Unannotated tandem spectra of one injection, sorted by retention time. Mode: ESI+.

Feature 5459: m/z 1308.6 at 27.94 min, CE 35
(1117.8;100) / (1257.1;67)

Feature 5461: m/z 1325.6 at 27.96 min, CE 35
(767.4;100) / (867.9;92)

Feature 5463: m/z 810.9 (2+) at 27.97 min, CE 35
(736.6;100) / (680.0;55) / (788.1;19) / (1164.5;17) / (666.1;17) / (737.4;16) / (722.8;12) / (1165.5;10) / (1065.6;8) / (793.2;8) / (1221.6;7) / (994.4;6) / (1066.6;6) / (793.9;6) / (727.8;6) / (680.9;5) / (1222.7;5) / (801.8;4) / (308.1;3) / (788.9;3) / (456.3;3) / (995.5;2) / (439.2;2) / (671.5;2) / (1166.6;2)

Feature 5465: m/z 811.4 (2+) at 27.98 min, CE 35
(737.0;100) / (736.3;61) / (680.5;43) / (679.9;32) / (1165.6;21) / (1164.6;18) / (788.6;17) / (722.8;15) / (666.2;15) / (787.9;15) / (801.9;10) / (793.3;8) / (794.0;7) / (1065.5;7) / (1222.6;6) / (1221.6;6) / (727.7;6) / (1166.7;6) / (1066.6;6) / (681.4;5) / (738.0;5) / (994.4;5) / (667.0;4) / (995.5;4) / (308.3;3) / (682.6;3) / (626.4;3) / (795.1;2) / (538.3;2) / (609.3;2) / (1359.9;2) / (1223.6;2) / (671.4;2)

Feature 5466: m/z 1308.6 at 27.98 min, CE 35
(808.2;100)

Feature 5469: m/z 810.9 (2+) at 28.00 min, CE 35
(736.4;100) / (737.0;80) / (679.9;48) / (680.5;37) / (1164.5;27) / (666.0;19) / (787.8;18) / (1065.5;17) / (788.7;16) / (722.5;15) / (793.2;14) / (1165.6;14) / (1221.5;13) / (723.2;9) / (1222.6;9) / (1066.5;8) / (727.7;8) / (994.5;7) / (794.0;6) / (801.7;5) / (1166.6;5) / (308.2;5) / (671.4;4) / (728.6;3) / (439.3;3) / (456.4;3) / (667.1;3) / (421.3;3) / (995.4;3) / (1358.7;2) / (1136.5;2) / (538.3;2) / (626.3;2) / (555.3;2)

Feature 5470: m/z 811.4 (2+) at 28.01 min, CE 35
(736.6;100) / (680.2;46) / (737.5;19) / (788.2;14) / (1164.5;13) / (722.7;12) / (666.1;11) / (1165.6;11) / (681.0;9) / (801.8;7) / (1065.5;7) / (1222.6;6) / (793.3;5) / (1221.6;5) / (789.1;4) / (794.0;4) / (727.8;4) / (1066.6;4) / (994.5;3) / (308.2;3) / (1166.6;3) / (723.6;2) / (728.4;2) / (995.6;2) / (802.5;2)

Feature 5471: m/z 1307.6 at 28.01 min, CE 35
(819.1;100)

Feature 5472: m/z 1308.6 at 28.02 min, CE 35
(864.0;100) / (1188.7;32) / (1003.1;21) / (599.1;15)

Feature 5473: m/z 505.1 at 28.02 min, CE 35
(329.1;100)

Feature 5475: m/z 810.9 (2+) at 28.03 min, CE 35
(736.3;100) / (737.1;73) / (679.9;46) / (680.5;36) / (788.1;27) / (1164.5;26) / (722.6;24) / (1165.6;15) / (1065.5;14) / (793.2;13) / (1221.5;13) / (665.8;11) / (666.5;10) / (994.5;8) / (1222.7;7) / (801.7;5) / (794.1;5) / (727.7;4) / (1166.5;4) / (1066.6;4) / (995.5;4) / (626.4;3) / (723.5;3) / (308.2;3) / (671.1;3) / (555.2;3) / (456.2;3) / (538.4;2) / (657.4;2) / (439.3;2) / (682.3;2)

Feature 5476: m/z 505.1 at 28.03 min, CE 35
(329.1;100)

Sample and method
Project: Comparison of leaf metabolites among spinach varieties 2
